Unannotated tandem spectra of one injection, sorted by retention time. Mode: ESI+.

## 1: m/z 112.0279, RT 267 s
112.0278:100 88.0251:27 98.0231:11 79.0151:9 101.0126:9 107.0226:9 95.0600:9 93.0215:8 104.9876:8 110.0210:8 81.0032:7 97.0271:6 109.0234:4

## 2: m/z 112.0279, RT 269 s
112.0268:100 99.0201:18 97.0118:17 100.0086:12 103.0248:11 107.0253:9 84.0851:9 75.0474:8 110.0243:4

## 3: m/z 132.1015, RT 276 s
132.1034:100 86.0975:76 87.0982:25 112.0297:16 119.0278:7 118.9817:4

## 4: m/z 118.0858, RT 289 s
118.0878:100 98.0185:28 104.0189:9 116.0635:6

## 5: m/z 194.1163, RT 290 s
194.1140:100 149.0032:12 134.0276:11 82.0633:9 121.0342:9 136.1178:9 135.0410:7 153.9775:7 175.1457:7 159.0017:6 167.0266:6 159.1175:6

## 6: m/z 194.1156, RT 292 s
194.1138:100 135.0431:51 121.0330:15 120.0822:12 172.9728:12 165.0406:11 157.0110:11 116.9611:10 131.0285:9 149.9885:8 146.9725:6 149.0108:5

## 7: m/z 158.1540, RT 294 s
158.1562:100 97.9901:16 113.9672:15 116.9726:11 106.9909:10 90.9801:8 76.9314:5

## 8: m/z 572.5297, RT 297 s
526.5134:100 131.0020:26 547.0219:24 442.4882:21 289.9754:19 342.8946:17 499.1576:17 324.9375:16 355.2131:16 287.1208:15 311.1882:15 351.0378:15 446.4861:15 360.9424:14

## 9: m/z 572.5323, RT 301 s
526.5050:100 526.4700:33 527.4963:22 337.2028:21 272.0818:19 131.0002:18 533.1902:18 452.2109:17 112.9864:16 319.9796:16 391.1306:16 414.4538:16 183.1468:15 500.9913:15

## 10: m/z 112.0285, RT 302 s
112.0291:100 93.0215:25 99.0151:16 84.0104:11 100.0244:9 88.0242:9 109.0164:8 86.9750:7 81.0123:7 98.0166:6

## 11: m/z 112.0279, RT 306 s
112.0283:100 93.0210:44 97.0092:20 99.0180:17 84.0131:14 93.0046:8 109.0193:8 81.9957:7 104.0166:6 86.9780:6 98.0188:6 100.9892:6

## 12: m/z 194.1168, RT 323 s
194.1146:100 156.0421:12 152.9447:9 134.9925:8 154.9663:8 168.9428:7 179.1085:7 135.0439:7 149.0100:6 177.0150:3

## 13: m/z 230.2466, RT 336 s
230.2480:100 198.1240:12 226.9828:11 207.9886:10 115.0366:9 119.0123:9 215.0932:9 183.0230:9 167.9463:8 212.2319:8 198.9625:7 213.0804:7 211.1246:6 172.9199:4

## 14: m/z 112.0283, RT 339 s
112.0277:100 99.0215:12 110.0163:11 98.0185:10 97.0108:10 106.0266:10 80.0149:9 109.0233:9 84.0172:7 93.0210:5

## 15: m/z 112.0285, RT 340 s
112.0283:100 84.0178:19 98.0177:18 102.9548:11 93.0013:10 93.0205:10 88.0239:9 99.0196:9 93.1082:8

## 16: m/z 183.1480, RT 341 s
156.1377:100 183.1479:85 159.9690:81 177.9724:21 177.0172:15 117.0273:12 157.0055:12 178.9903:12 153.0874:12 141.9536:11 176.9762:11 125.9854:9 157.1434:8 113.9628:5

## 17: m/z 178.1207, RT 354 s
167.0266:100 97.9925:87 130.9947:81 149.0099:75 121.0330:35 137.8847:35 158.9979:33 132.0042:32 119.0496:26 104.8696:22

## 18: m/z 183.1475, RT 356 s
156.1353:100 183.1495:31 159.9628:27 141.9605:21 155.9754:16 165.1103:15 152.9972:14 167.0246:14 113.9633:11 142.9576:11 140.9451:11 97.9685:10 177.9756:9

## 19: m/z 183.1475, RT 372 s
156.1376:100 183.1488:40 150.9773:19 166.9940:16 141.9638:13 113.9647:13 143.0799:13 132.9667:12 141.0878:11 97.9645:9 159.9665:9 165.9877:9 135.0048:8 121.9119:7

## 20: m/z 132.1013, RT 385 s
86.0967:100 132.0998:68 126.9964:7

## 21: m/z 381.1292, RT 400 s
381.1283:100 269.1042:8 312.1053:8 321.2380:7 325.9948:6 355.2060:6 379.2725:6 112.9902:6 312.9436:6 323.1289:6 248.9073:5 261.9746:5 269.0024:5 357.1913:5

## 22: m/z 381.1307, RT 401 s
381.1274:100 379.2784:10 355.2076:6 327.0422:4 322.1673:4 361.2403:3 103.0111:3 81.0723:3 311.0188:3 353.2176:3 306.0805:3 336.0905:3 319.0730:3 87.0433:3

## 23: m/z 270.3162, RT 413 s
208.0469:100 205.1373:93 221.9554:88 177.0010:79 124.0407:74 195.0120:67 158.1840:62 135.0019:60 149.1327:57 166.0591:57 181.0757:55 194.0079:55 214.0946:55 212.9974:48

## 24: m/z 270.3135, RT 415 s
270.3133:100 151.0382:13 156.1727:11 178.0095:10 226.1050:10 250.0755:10 158.1815:10 208.0493:9 212.9912:9 253.0751:9 149.0063:8 189.1353:8 233.0451:7 248.0482:7

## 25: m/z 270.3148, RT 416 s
270.3154:100 190.0376:14 166.9776:12 195.0468:12 266.9193:12 259.9438:11 116.9975:11 223.1352:11 124.9869:10 189.9953:9 143.1043:9 208.0913:8 230.9525:8 215.8998:7

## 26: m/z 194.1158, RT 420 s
194.1148:100 135.0435:38 185.0309:11 188.1625:10 138.9037:9 98.9689:8 173.1347:8 149.0084:7 134.0773:7 164.9866:7

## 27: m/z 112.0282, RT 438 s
112.0291:100 99.0203:81 98.0210:74 93.0202:47 81.0120:43 107.0242:36 90.0166:32 84.0135:28 88.0235:27 100.0334:27 100.0091:25 90.9487:25 98.9480:21 106.0151:12

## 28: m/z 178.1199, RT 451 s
178.1206:100 131.0043:19 119.0484:13 155.0175:6 121.0284:6

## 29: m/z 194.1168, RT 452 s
194.1146:100 135.0420:30 133.0075:14 177.0168:13 134.0623:13 131.0017:11 150.9380:10 148.9919:10 185.0210:10 146.0255:10 163.9936:9 167.0442:8 164.9816:7 170.9635:5

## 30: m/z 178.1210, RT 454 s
178.1180:100 149.0230:28 167.0196:21 153.9395:15 159.0051:15 132.0043:14 138.0661:13 155.0532:12 119.0422:10 101.0984:8 159.0953:8 155.0291:6 150.0128:5

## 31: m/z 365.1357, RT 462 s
365.1364:100 175.0306:12 339.2319:12 273.0389:11 212.9837:10 284.1219:8 363.1534:7 213.9984:7 363.2643:6 223.0456:6 300.9118:6 205.0691:5 295.9766:5 339.2905:5

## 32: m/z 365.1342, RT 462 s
365.1351:100 158.9701:7 312.0810:6 361.2262:5 261.0222:5 301.1267:5 357.1094:5 90.9788:5 267.1124:5 336.1345:5 218.0349:5 243.0984:5 274.9493:5 313.1995:5

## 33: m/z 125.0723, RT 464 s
84.9612:100 102.9693:83 120.9830:43

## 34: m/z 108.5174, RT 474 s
87.0034:100 95.0301:97 96.0056:65 99.0131:59

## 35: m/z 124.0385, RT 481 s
124.0377:100 124.0854:49 123.0553:12

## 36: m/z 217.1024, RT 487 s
217.1009:100 195.0160:17 173.9793:14 207.1402:12 158.0156:11 151.9377:9 101.0675:9 159.0054:8 192.0167:8 195.1310:8 176.0665:7 114.0257:7 82.9488:6 212.9937:5

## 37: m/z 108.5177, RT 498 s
98.5123:100 104.5283:21 87.0074:20 90.9039:5 103.7155:4 105.2927:3

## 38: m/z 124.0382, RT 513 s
124.0384:100 97.9700:5

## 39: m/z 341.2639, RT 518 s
341.2614:100 339.2862:10 331.2955:7 201.1264:6 200.1063:6 281.1223:6 190.0319:5 307.0555:5 273.1046:5 172.9422:5 253.0421:5 175.0423:5 210.1666:5 329.1990:5

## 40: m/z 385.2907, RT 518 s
385.2894:100 329.1978:9 363.2661:6 338.0748:6 186.9962:6 237.0929:6 337.0103:6 339.2049:5 169.0598:5 218.8851:5 252.0805:5 275.8891:5 166.8643:5 322.9943:5

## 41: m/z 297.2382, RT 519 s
297.2386:100 199.0390:16 258.2663:13 249.1505:13 89.0608:12 186.1028:12 130.9993:11 118.9894:11 228.9541:11 273.1736:11 256.8742:10 256.9832:10 164.9169:8 269.2321:7

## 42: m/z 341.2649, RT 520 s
341.2668:100 282.9793:9 301.1295:8 277.2225:8 336.0094:8 314.1933:8 215.0372:7 320.1654:7 195.9826:6 305.1213:6 339.2082:6 104.9508:6 234.1078:6 293.9206:6

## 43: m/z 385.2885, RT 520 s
385.2891:100 211.1091:7 230.0225:7 358.1954:6 383.2437:6 130.9988:5 324.9371:5 332.1955:5 221.1084:4 334.8745:4 355.2167:4 195.1151:4 343.1599:4 326.9431:4

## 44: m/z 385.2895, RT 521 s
385.2908:100 334.4044:12 383.1069:12 266.9105:11 200.1031:9 202.8842:9 278.1299:8 366.7316:8 227.0185:8 310.2750:8 263.0034:8 307.0856:7 370.9482:6 374.2603:6

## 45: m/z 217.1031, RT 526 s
217.1023:100 177.0077:25 194.9799:15 195.0169:14 212.9985:10 206.1228:10 90.9768:9 174.9542:8 197.1192:7 151.9406:7 167.0192:6 193.9953:5 195.9820:5 80.9495:5

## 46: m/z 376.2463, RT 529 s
376.2413:100 264.1204:10 329.1974:7 303.0142:7 332.2726:6 182.1130:6 355.2670:5 282.0469:5 187.9273:4 167.0717:4 328.6519:4 242.8864:4 306.1400:4 355.1788:4

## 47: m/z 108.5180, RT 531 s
98.5138:100 87.0074:35 96.5153:13 97.0107:12 100.3508:8

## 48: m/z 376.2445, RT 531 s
376.2435:100 272.2132:11 316.2203:10 267.9589:10 343.4116:9 308.1862:8 298.3489:7 317.0840:7 297.0898:7 233.0683:6 310.9954:6 130.9994:5 260.9639:5 241.0057:5

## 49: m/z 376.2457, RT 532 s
376.2437:100 182.1217:17 264.1230:11 304.9142:11 141.0746:10 364.9656:10 180.9965:9 220.9612:9 322.9014:9 155.0654:8 206.9255:8 142.9976:8 284.9278:8 352.6534:8

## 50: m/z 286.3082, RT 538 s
286.3084:100 284.3289:20 240.9297:8 249.0090:8 85.1001:7 163.0366:7 251.1323:7 274.9532:7 221.9993:6 261.0097:6 265.9889:6 245.9596:6 284.1801:6 216.9632:5

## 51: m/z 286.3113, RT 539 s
286.3092:100 284.3383:28 263.0059:13 186.9462:8 247.0955:8 83.0872:8 217.0782:8 156.9755:7 188.1178:7 203.1095:7 241.0186:7 246.1437:6 239.0469:6 244.1388:6

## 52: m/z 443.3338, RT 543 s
443.3331:100 441.2454:15 274.1081:7 377.2710:5 440.9786:5 378.8809:5 300.8257:5 296.3299:5 407.3499:5 269.1401:4 303.0837:4 398.3216:4 197.0105:4 223.1559:4

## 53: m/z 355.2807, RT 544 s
355.2767:100 331.3031:22 264.2418:12 177.1194:11 353.1483:9 353.2993:9 312.9056:8 99.0594:7 207.1723:7 313.2200:6 261.0504:6 315.1480:6 125.0322:6 329.1667:6

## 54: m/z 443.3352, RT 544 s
443.3329:100 403.2431:6 201.9768:5 301.0385:5 339.2360:5 240.0526:5 408.9301:5 274.9475:5 288.1144:5 348.9241:5 239.0271:4 326.8227:4 138.9061:4 304.7602:4

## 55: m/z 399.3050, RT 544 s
399.3061:100 271.0012:14 112.0287:12 339.2193:10 130.9966:9 353.8692:9 244.8919:9 135.0040:9 243.9574:9 194.0199:8 397.2009:8 162.0118:7 358.9055:7 339.1878:6

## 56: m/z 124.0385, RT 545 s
124.0376:100 83.0627:6 84.9625:5 111.9952:4 113.9623:4 120.9768:4

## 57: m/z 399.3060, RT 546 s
399.3022:100 135.0001:14 159.0460:10 299.2506:9 397.7576:9 329.8529:8 166.0963:8 208.0026:8 232.9689:8 366.6633:8 397.1804:8 397.3358:8 266.0079:7 123.0578:7

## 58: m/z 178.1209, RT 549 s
178.1198:100 119.0476:33 151.0002:13 91.0583:9 131.0005:8 134.0708:8 153.9345:7 167.0231:5 135.9268:5

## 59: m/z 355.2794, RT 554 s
355.2784:100 163.0130:13 308.9994:11 271.9760:10 327.9510:10 161.1283:9 280.0318:8 131.0857:7 187.0029:7 339.2354:7 77.0075:7 175.1315:7 304.1764:7 314.2899:7

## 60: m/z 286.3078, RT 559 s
286.3102:100 284.3415:28 267.1334:16 277.1827:12 190.9447:11 157.0328:10 218.9148:10 221.1129:9 174.9625:9 177.0181:8 270.1637:8 273.0209:7 216.9126:5

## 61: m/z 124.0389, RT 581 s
124.0389:100 78.0318:6

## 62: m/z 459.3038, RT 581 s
459.3071:100 457.3507:22 324.2737:9 320.1953:8 437.2547:7 359.6857:7 408.9113:7 365.7772:6 414.7713:6 285.2430:6 318.0779:6 293.0584:6 335.2167:6 350.9119:6

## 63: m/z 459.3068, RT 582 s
459.3050:100 457.3485:65 439.7401:13 114.0949:12 411.2242:11 355.2289:10 399.1756:10 126.0556:10 246.9869:10 178.1665:9 345.1908:8 434.1176:8 457.7663:8 337.2099:8

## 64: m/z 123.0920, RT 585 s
123.0930:100 121.9645:62 123.0569:55 122.0599:45

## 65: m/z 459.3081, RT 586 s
459.3060:100 457.3466:63 130.0617:8 346.1434:8 337.2148:7 456.7609:7 380.8265:6 132.9258:6 239.7355:6 246.2195:6 334.9375:6 119.0611:6 181.0308:6 330.1292:6

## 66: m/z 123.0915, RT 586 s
123.0921:100 107.0576:55

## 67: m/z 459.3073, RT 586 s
459.3078:100 457.3494:26 244.3077:5 457.3069:4 430.2063:4 394.2310:4 410.7081:3 184.9922:3 372.0926:3 275.9629:3 389.9632:3 413.2707:3 421.7849:3 407.0174:3

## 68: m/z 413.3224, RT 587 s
413.3228:100 176.0636:10 163.0119:10 356.9412:9 184.0702:8 226.9526:7 337.1712:7 366.6519:7 191.9951:6 85.0284:6 160.8428:6 332.1466:6 225.9754:5 234.9721:5

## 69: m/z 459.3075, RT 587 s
459.3069:100 457.3471:44 411.2482:7 443.7725:5 242.9424:5 388.2303:5 362.9075:5 240.9268:5 440.3466:5 167.0247:4 339.2238:4 378.3127:4 457.2658:4 278.9381:4

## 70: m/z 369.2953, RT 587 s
369.2971:100 339.2160:13 206.9365:12 125.0281:9 268.9516:9 223.0608:8 140.9967:7 232.0933:7 256.8494:7 280.0254:7 358.1965:6 367.1358:6 331.2607:5 257.1064:5

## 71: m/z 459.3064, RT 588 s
459.3053:100 457.3452:56 405.8310:9 411.3515:7 343.3054:7 337.2354:6 260.2548:6 194.9858:6 107.0708:6 275.1192:5 106.0626:5 209.0424:5 421.2211:5 243.1814:5

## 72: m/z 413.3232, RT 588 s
413.3191:100 292.1368:13 339.2287:12 101.0707:10 346.9878:8 396.7432:8 80.9463:8 319.1852:7 370.2266:7 363.2095:7 367.2477:7 288.9510:6 313.2067:6 353.1598:6

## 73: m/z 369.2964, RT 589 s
369.2960:100 339.2133:11 247.9940:9 175.0275:7 282.0023:7 357.0053:6 203.9745:6 322.8910:6 133.1032:6 327.2295:6 350.9558:5 201.9990:5 330.9822:5 199.9874:5

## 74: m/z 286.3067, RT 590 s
286.3072:100 248.1108:11 158.9655:8 218.9245:8 220.9323:7 200.0363:7 240.9108:6 220.8755:6 235.1643:6 90.9773:5 260.0151:5 80.9503:5 216.9262:5 262.9967:5

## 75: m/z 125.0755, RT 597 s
125.0792:100 108.0477:17 84.9596:10 116.9697:9

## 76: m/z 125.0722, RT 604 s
116.9673:100 84.0435:73

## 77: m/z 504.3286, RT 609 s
504.3261:100 218.1247:13 502.3142:12 254.1301:10 387.8645:10 115.0357:9 191.1262:9 340.0273:9 190.1269:8 283.1038:8 501.3849:8 469.2382:8 235.1492:7 135.1089:7

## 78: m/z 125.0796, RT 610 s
102.9735:100 116.9749:57 107.9016:45 80.0445:43 123.0541:40

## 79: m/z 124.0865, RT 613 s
124.0856:100 109.0380:8

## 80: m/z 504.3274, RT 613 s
504.3260:100 502.3061:23 392.2096:16 254.1372:13 444.3057:11 501.3144:9 386.8834:8 442.2830:8 146.9288:7 89.9689:7 209.8722:7 211.1171:7 425.1869:7 445.3113:7

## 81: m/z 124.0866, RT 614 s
124.0380:100 124.0867:95 123.0527:11 123.0884:10 122.8883:3 123.1180:3

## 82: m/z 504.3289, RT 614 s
504.3245:100 444.3130:11 180.1400:10 502.3097:9 197.8697:8 397.7084:7 477.8841:6 483.2246:6 174.9493:6 241.0074:6 464.3461:6 249.0996:6 332.1819:6 252.1347:5

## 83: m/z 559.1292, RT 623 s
559.1270:100 373.0991:21 223.0616:16 287.0012:12 357.0620:11 225.0524:9 372.1007:9 299.0586:8 374.0924:8 358.0739:8 357.0884:7 130.9653:7 557.0937:6 158.9621:6

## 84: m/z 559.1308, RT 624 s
559.1284:100 373.0861:13 287.0071:11 374.1029:9 223.0609:9 372.0902:7 300.0625:7 528.0715:7 301.0665:6 356.0699:6 464.7047:6 225.0474:5 351.0230:5 286.0081:5

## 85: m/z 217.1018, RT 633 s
217.1013:100 90.9781:27 133.9298:25 151.9369:22 112.0228:17 185.0075:14 85.0647:11 115.9632:10 212.9923:10 176.9659:9 192.9609:7 170.9796:6

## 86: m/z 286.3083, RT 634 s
261.8916:100 284.2942:92 245.8870:60 263.8957:43 254.1022:31 266.1493:30 175.1242:29 216.9253:29 232.1287:25 217.9342:22 228.1254:20 284.2028:19 233.9043:18 174.9946:16

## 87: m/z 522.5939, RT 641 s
522.5962:100 155.0165:5 348.8246:3 208.9129:3 518.7026:3 407.1498:3 327.2272:3 237.1312:3 219.9794:2 220.0947:2 372.6973:2 379.2806:2 199.0259:2 270.9598:2

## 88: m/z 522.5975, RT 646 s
522.5979:100 333.9992:3 80.9498:3 507.0598:2 298.9823:2 151.1463:2 270.2775:2 181.0676:2 195.0013:2 212.8502:2 407.2102:2 378.3007:2 388.3006:2 478.8679:2

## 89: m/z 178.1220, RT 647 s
178.1201:100 153.9339:12 135.9319:11 120.0808:10 118.0720:8 119.0495:7 98.0625:7 158.9998:4

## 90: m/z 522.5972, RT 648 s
522.5978:100 270.3195:5 520.2657:3 508.0183:3 139.0060:3 137.0944:3 363.1581:3 271.3105:2 329.1934:2 477.2622:2 89.0609:2 405.9456:2 386.8158:2 430.7548:2

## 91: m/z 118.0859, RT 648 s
118.0851:100 113.0202:6

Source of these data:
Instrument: maXis
Run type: blank
Project: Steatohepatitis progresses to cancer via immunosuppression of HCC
